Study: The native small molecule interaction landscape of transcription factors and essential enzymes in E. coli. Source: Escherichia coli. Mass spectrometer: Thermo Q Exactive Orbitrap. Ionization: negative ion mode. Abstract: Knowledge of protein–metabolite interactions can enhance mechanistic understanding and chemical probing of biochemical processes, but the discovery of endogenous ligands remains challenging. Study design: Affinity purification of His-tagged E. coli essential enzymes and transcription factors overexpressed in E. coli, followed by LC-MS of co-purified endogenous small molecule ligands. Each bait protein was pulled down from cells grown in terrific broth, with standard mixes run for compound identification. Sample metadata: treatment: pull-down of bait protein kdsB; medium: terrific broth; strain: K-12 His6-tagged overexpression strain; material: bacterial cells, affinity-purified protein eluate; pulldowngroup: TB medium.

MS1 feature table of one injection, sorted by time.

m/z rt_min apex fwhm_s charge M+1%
289.129 1.56 4.4e4 31 - -
212.834 1.56 2.7e4 10 - -
167.850 1.56 2.7e4 19 - -
128.070 1.56 1.9e4 11 - -
198.040 1.58 7.4e4 14 - -
168.029 1.58 3.6e4 22 - -
275.113 1.58 2.7e4 16 - -
229.071 1.58 2.6e4 22 - -
216.853 1.58 1.7e4 6 - -
170.995 1.58 1.7e4 14 - -
126.091 1.60 4.6e4 15 - -
228.124 1.60 2.8e4 14 - -
287.113 1.60 2.1e4 13 - -
165.091 1.60 1.9e4 184 - -
291.145 1.60 1.6e4 5 - -
152.034 1.64 4.8e4 39 - -
772.749 1.66 2.2e4 24 - -
168.019 1.66 1.7e4 8 - -
560.821 1.68 2.3e4 26 - -
281.160 1.68 1.7e4 138 - -
117.045 1.68 1.7e4 13 - -
237.134 1.68 1.5e4 17 - -
979.665 1.70 1.9e4 13 - -
878.714 1.70 1.7e4 11 - -
286.890 1.70 1.5e4 11 - -
125.034 1.73 1.9e4 159 - -
324.859 1.75 1.6e4 11 - -
167.107 1.75 1.4e4 105 - -
167.037 1.75 1.4e4 10 - -
234.932 1.77 2.1e4 47 - -
330.308 1.79 2.1e4 163 - -
368.383 1.79 1.6e4 6 - -
526.828 1.81 1.7e4 17 - -
174.949 1.85 1.8e4 60 - -
638.771 1.87 1.8e4 32 - -
214.942 1.87 1.5e4 13 - -
137.096 1.87 1.4e4 109 - -
215.009 1.90 1.2e4 9 - -
309.170 1.90 1.1e4 9 - -
109.039 1.94 1.7e4 9 - -
132.899 1.94 1.6e4 40 - -
216.853 1.94 1.5e4 8 - -
346.852 1.96 2.3e4 96 - -
426.841 1.96 1.4e4 12 - -
402.006 1.96 1.2e4 83 - -
225.076 1.96 1.1e4 21 - -
197.902 1.98 1.4e4 79 - -
585.788 1.98 1.4e4 23 - -
325.293 2.00 2.4e4 289 - -
242.883 2.00 1.7e4 65 - -
604.783 2.00 1.2e4 10 - -
408.855 2.02 1.6e4 9 - -
207.102 2.02 1.4e4 47 - -
209.154 2.02 1.4e4 14 - -
280.880 2.07 2.8e4 113 - -
138.940 2.07 2.0e4 50 - -
558.781 2.07 1.6e4 45 - -
620.782 2.07 1.5e4 15 - -
188.100 2.07 1.3e4 9 - -
149.079 2.07 1.2e4 51 - -
131.045 2.07 1.1e4 13 - -
350.870 2.09 3.1e4 62 - -
306.859 2.09 2.2e4 79 - -
492.809 2.09 1.4e4 58 - -
270.812 2.11 4.5e4 211 - -
204.912 2.11 4.1e4 47 - -
178.933 2.11 4.0e4 50 - -
281.878 2.11 4.0e4 90 - -
240.887 2.11 3.7e4 95 - -
214.908 2.11 3.7e4 87 - -
321.870 2.11 2.0e4 95 - -
149.933 2.11 1.6e4 58 - -
532.805 2.11 1.5e4 22 - -
116.024 2.11 1.4e4 51 - -
201.149 2.13 1.4e4 94 - -
186.121 2.13 1.0e4 13 - -
628.770 2.15 1.7e4 36 - -
840.698 2.15 1.5e4 14 - -
244.905 2.17 5.3e4 54 - -
562.798 2.17 1.6e4 35 - -
109.039 2.17 1.3e4 18 - -
207.050 2.17 1.3e4 6 - -
150.063 2.17 1.2e4 15 - -
416.842 2.19 3.3e4 51 - -
310.877 2.19 3.3e4 60 - -
456.834 2.19 2.2e4 58 - -
238.929 2.19 1.1e4 8 - -
223.097 2.19 1.0e4 21 - -
215.055 2.22 1.0e4 12 - -
285.134 2.24 1.4e4 50 - -
187.115 2.24 1.4e4 47 - -
734.734 2.24 1.2e4 26 - -
179.107 2.24 1.2e4 19 - -
120.081 2.24 1.1e4 40 - -
209.154 2.26 1.3e4 55 - -
176.894 2.26 1.2e4 12 - -
134.024 2.26 1.1e4 10 - -
270.215 2.28 1.7e4 91 - -
522.806 2.30 1.8e4 35 - -
182.930 2.30 1.6e4 21 - -
200.941 2.30 1.4e4 13 - -
216.903 2.30 1.3e4 58 - -
134.046 2.30 1.3e4 8 - -
297.134 2.30 1.2e4 24 - -
181.050 2.32 1.4e4 23 - -
216.087 2.32 1.2e4 10 - -
149.096 2.32 1.2e4 22 - -
192.925 2.34 1.9e4 73 - -
298.247 2.34 1.0e4 10 - -
166.983 2.37 1.1e4 13 - -
197.987 2.37 1.1e4 22 - -
311.223 2.37 1.1e4 15 - -
350.839 2.37 9.5e3 13 - -
224.077 2.39 2.5e4 83 - -
840.700 2.39 1.3e4 6 - -
239.201 2.39 1.2e4 28 - -
214.189 2.39 1.1e4 19 - -
116.958 2.41 2.5e4 56 - -
223.097 2.41 1.3e4 6 - -
134.045 2.41 1.2e4 8 - -
123.055 2.41 1.1e4 13 - -
387.842 2.41 1.0e4 9 - -
242.212 2.41 9.9e3 8 - -
664.745 2.43 1.3e4 23 - -
168.019 2.43 1.1e4 17 - -
186.084 2.43 1.1e4 21 - -
1281.972 2.43 9.0e3 9 - -
200.894 2.45 2.0e4 76 - -
130.925 2.47 2.4e4 73 - -
282.875 2.47 1.3e4 21 - -
172.974 2.47 1.0e4 10 - -
231.175 2.49 1.1e4 32 - -
149.955 2.52 1.3e4 21 - -
169.069 2.52 1.2e4 26 - -
215.906 2.54 3.7e4 90 - -
193.923 2.54 1.9e4 76 - -
452.817 2.56 1.8e4 67 - -
405.286 2.56 1.0e4 10 - -
205.086 2.56 1.0e4 14 - -
170.118 2.56 9.4e3 8 - -
178.071 2.58 4.1e4 85 - -
320.872 2.60 1.4e4 78 - -
309.170 2.60 1.2e4 30 - -
251.128 2.60 1.1e4 14 - -
1381.968 2.62 1.5e4 81 - -
134.046 2.62 1.2e4 14 - -
168.102 2.62 1.2e4 51 - -
135.080 2.62 9.6e3 17 - -
283.155 2.64 1.9e4 111 - -
1481.959 2.64 1.0e4 12 - -
107.049 2.64 8.8e3 12 - -
386.845 2.67 1.9e4 87 - -
247.170 2.67 1.5e4 118 - -
118.050 2.69 3.0e4 101 - -
109.941 2.69 1.2e4 54 - -
285.271 2.69 1.2e4 33 - -
123.027 2.73 9.3e3 10 - -
114.055 2.75 3.2e4 338 - -
223.118 2.75 1.3e4 8 - -
191.070 2.75 1.1e4 12 - -
168.910 2.77 1.4e4 56 - -
132.899 2.77 1.3e4 27 - -
212.092 2.77 1.1e4 15 - -
242.212 2.77 1.0e4 14 - -
125.899 2.79 1.5e4 12 - -
186.121 2.79 1.0e4 24 - -
456.803 2.79 1.0e4 5 - -
158.992 2.81 1.9e4 91 - -
263.113 2.81 1.1e4 15 - -
387.842 2.84 1.1e4 21 - -
211.170 2.86 1.6e4 90 - -
186.157 2.86 1.3e4 55 - -
297.134 2.86 9.8e3 18 - -
558.780 2.88 1.2e4 9 - -
223.097 2.90 1.2e4 23 - -
205.086 2.92 1.1e4 14 - -
118.997 2.92 1.1e4 19 - -
236.173 2.92 1.1e4 17 - -
119.049 2.94 1.2e4 19 - -
1481.957 2.94 1.1e4 8 - -
282.947 2.94 1.0e4 14 - -
107.049 2.94 9.4e3 9 - -
239.059 2.96 1.4e4 92 - -
309.171 2.96 1.1e4 19 - -
134.046 2.99 1.3e4 19 - -
134.060 2.99 1.1e4 15 - -
125.899 3.01 2.2e4 14 - -
117.045 3.01 1.4e4 72 - -
149.079 3.01 1.3e4 18 - -
144.054 3.03 1.3e4 64 - -
300.018 3.05 1.7e4 46 - -
204.087 3.05 1.5e4 44 - -
210.040 3.05 1.5e4 26 - -
157.013 3.05 1.2e4 27 - -
456.803 3.05 1.1e4 20 - -
269.078 3.07 3.1e4 33 - -
195.050 3.11 1.1e4 9 - -
196.061 3.18 1.8e4 59 - -
297.959 3.18 1.4e4 83 - -
207.102 3.18 1.4e4 45 - -
186.157 3.18 1.1e4 12 - -
298.247 3.20 1.1e4 8 - -
125.899 3.22 3.2e4 12 - -
271.228 3.22 1.6e4 92 - -
209.118 3.22 1.6e4 119 - -
136.961 3.22 1.3e4 14 - -
147.044 3.22 1.2e4 9 - -
297.134 3.24 1.3e4 9 - -
309.170 3.24 1.3e4 6 - -
162.076 3.26 2.7e4 317 - -
355.340 3.26 1.4e4 91 - -
132.065 3.28 1.4e4 50 - -
141.029 3.28 1.3e4 90 - -
215.009 3.31 1.4e4 74 - -
209.154 3.31 1.4e4 8 - -
196.024 3.31 1.3e4 44 - -
186.121 3.31 1.1e4 27 - -
150.956 3.33 2.1e4 46 - -
237.087 3.33 1.7e4 8 - -
192.066 3.33 1.4e4 17 - -
181.013 3.37 1.3e4 27 - -
113.034 3.39 2.8e4 330 - -
212.092 3.39 2.1e4 40 - -
314.033 3.39 2.0e4 17 - -
225.185 3.39 1.9e4 152 - -
259.082 3.39 1.7e4 73 - -
247.118 3.39 1.4e4 37 - -
256.119 3.39 1.3e4 12 - -
230.103 3.41 7.0e4 24 - -
188.092 3.41 3.2e4 28 - -
149.951 3.41 2.9e4 45 - -
235.118 3.41 2.5e4 209 - -
242.103 3.41 1.9e4 101 - -
258.134 3.41 1.8e4 28 - -
247.082 3.41 1.8e4 63 - -
261.098 3.41 1.7e4 45 - -
199.006 3.41 1.7e4 13 - -
226.108 3.41 1.6e4 61 - -
219.050 3.41 1.5e4 17 - -
245.066 3.41 1.5e4 35 - -
255.160 3.43 1.7e4 81 - -
186.084 3.43 1.3e4 55 - -
356.000 3.43 1.3e4 13 - -
221.118 3.46 1.2e4 15 - -
165.003 3.48 1.3e4 35 - -
281.139 3.48 1.1e4 12 - -
222.040 3.50 1.6e4 13 - -
149.096 3.50 1.3e4 8 - -
132.899 3.50 1.2e4 15 - -
116.938 3.52 2.0e4 53 - -
197.902 3.52 1.5e4 23 - -
193.050 3.52 1.3e4 19 - -
149.079 3.52 1.3e4 13 - -
133.065 3.54 1.8e4 138 - -
160.896 3.56 1.6e4 14 - -
196.024 3.56 1.4e4 17 - -
125.899 3.58 7.6e4 27 - -
116.906 3.58 3.6e4 26 - -
256.082 3.58 3.1e4 12 - -
137.034 3.58 2.3e4 239 - -
303.145 3.58 2.2e4 127 - -
305.124 3.58 1.8e4 65 - -
171.847 3.58 1.7e4 10 - -
286.002 3.58 1.5e4 72 - -
234.921 3.58 1.4e4 17 - -
169.069 3.58 1.4e4 24 - -
211.170 3.60 1.2e4 9 - -
152.070 3.63 2.2e4 185 - -
331.283 3.63 2.1e4 280 - -
187.115 3.63 1.7e4 74 - -
257.239 3.65 1.7e4 187 - -
255.160 3.65 1.6e4 33 - -
179.091 3.65 1.5e4 15 - -
291.145 3.67 6.1e4 19 - -
118.903 3.67 3.5e4 29 - -
341.288 3.67 1.8e4 155 - -
191.070 3.67 1.6e4 18 - -
167.107 3.67 1.5e4 15 - -
152.985 3.67 1.4e4 54 - -
303.108 3.67 1.3e4 15 - -
293.124 3.69 3.4e4 17 - -
328.049 3.69 2.4e4 5 - -
319.139 3.69 2.0e4 35 - -
270.135 3.69 1.9e4 6 - -
277.165 3.69 1.9e4 6 - -
210.040 3.69 1.6e4 29 - -
127.002 3.69 1.6e4 24 - -
245.139 3.69 1.6e4 32 - -
285.098 3.71 1.3e4 14 - -
134.060 3.71 1.2e4 18 - -
145.040 3.73 1.2e4 18 - -
293.175 3.75 1.7e4 145 - -
231.123 3.75 1.4e4 35 - -
297.959 3.75 1.4e4 15 - -
167.034 3.78 5.4e4 17 - -
215.164 3.78 1.6e4 175 - -
239.067 3.80 2.4e4 10 - -
109.028 3.80 1.8e4 142 - -
223.097 3.80 1.4e4 73 - -
230.946 3.80 1.3e4 17 - -
261.098 3.80 1.2e4 9 - -
347.171 3.82 4.6e4 14 - -
226.994 3.82 3.7e4 8 - -
307.139 3.82 2.0e4 69 - -
275.150 3.82 2.0e4 136 - -
224.092 3.82 1.4e4 8 - -
194.081 3.82 1.4e4 23 - -
233.191 3.84 1.8e4 151 - -
355.340 3.84 1.3e4 6 - -
281.139 3.84 1.2e4 14 - -
334.150 3.86 3.2e4 9 - -
171.011 3.86 2.0e4 15 - -
283.191 3.86 1.7e4 220 - -
116.042 3.86 1.4e4 143 - -
151.042 3.88 2.6e4 12 - -
317.124 3.90 1.8e4 42 - -
244.905 3.90 1.5e4 17 - -
163.039 3.92 4.0e4 363 - -
150.063 3.92 1.6e4 108 - -
150.008 3.92 1.6e4 44 - -
309.170 3.92 1.1e4 15 - -
144.054 3.92 1.1e4 9 - -
245.066 3.95 1.4e4 23 - -
125.899 3.97 7.5e4 14 - -
325.165 3.99 4.4e4 5 - -
214.832 3.99 4.0e4 110 - -
286.166 3.99 1.9e4 5 - -
363.166 3.99 1.8e4 23 - -
176.894 3.99 1.5e4 10 - -
116.893 3.99 1.2e4 10 - -
351.166 4.01 3.9e4 14 - -
202.108 4.01 3.7e4 26 - -
168.102 4.01 2.0e4 47 - -
150.956 4.01 1.5e4 12 - -
125.899 4.03 6.3e4 10 - -
250.072 4.03 1.8e4 9 - -
211.170 4.05 1.5e4 26 - -
210.113 4.07 3.9e4 23 - -
349.186 4.07 2.9e4 22 - -
133.065 4.07 1.6e4 26 - -
214.942 4.07 1.5e4 13 - -
166.123 4.10 2.9e4 17 - -
214.144 4.10 2.8e4 8 - -
201.039 4.10 1.5e4 28 - -
309.170 4.12 4.6e4 9 - -
144.044 4.12 2.2e4 60 - -
202.952 4.12 1.6e4 33 - -
187.116 4.12 1.5e4 13 - -
313.165 4.12 1.3e4 31 - -
237.134 4.14 1.8e4 142 - -
349.150 4.14 1.4e4 6 - -
287.150 4.16 1.9e4 61 - -
362.891 4.16 1.7e4 32 - -
116.938 4.18 2.1e4 20 - -
167.107 4.18 1.5e4 10 - -
259.155 4.18 1.2e4 13 - -
149.096 4.18 1.2e4 23 - -
405.213 4.20 2.5e4 31 - -
456.803 4.20 1.5e4 23 - -
188.100 4.20 1.4e4 111 - -
393.213 4.22 6.3e4 13 - -
125.899 4.22 6.2e4 9 - -
261.098 4.22 1.3e4 17 - -
109.028 4.22 1.3e4 10 - -
311.186 4.24 5.2e4 8 - -
409.207 4.24 1.8e4 35 - -
152.985 4.24 1.7e4 19 - -
127.014 4.27 1.8e4 179 - -
255.160 4.27 1.3e4 10 - -
230.945 4.29 1.3e4 12 - -
194.045 4.31 8.9e4 9 - -
125.899 4.33 8.1e4 6 - -
245.139 4.33 1.8e4 24 - -
171.847 4.33 1.8e4 12 - -
132.899 4.33 1.4e4 14 - -
285.098 4.33 1.4e4 18 - -
211.170 4.33 1.3e4 15 - -
226.108 4.33 1.3e4 12 - -
341.160 4.33 1.2e4 8 - -
193.050 4.35 1.7e4 23 - -
195.029 4.35 1.2e4 10 - -
194.988 4.37 2.2e4 42 - -
114.935 4.37 2.2e4 154 - -
134.972 4.37 1.5e4 15 - -
143.914 4.37 1.5e4 143 - -
221.066 4.37 1.3e4 27 - -
130.991 4.37 1.3e4 8 - -
187.133 4.39 3.4e4 50 - -
212.834 4.39 3.4e4 92 - -
227.004 4.39 1.9e4 81 - -
197.902 4.39 1.6e4 46 - -
116.894 4.39 1.3e4 15 - -
301.165 4.42 2.4e4 117 - -
281.160 4.42 1.5e4 22 - -
219.050 4.42 1.4e4 20 - -
191.070 4.42 1.3e4 8 - -
169.016 4.44 2.4e4 180 - -
223.097 4.44 1.7e4 12 - -
211.060 4.44 1.4e4 18 - -
198.113 4.46 9.9e4 9 - -
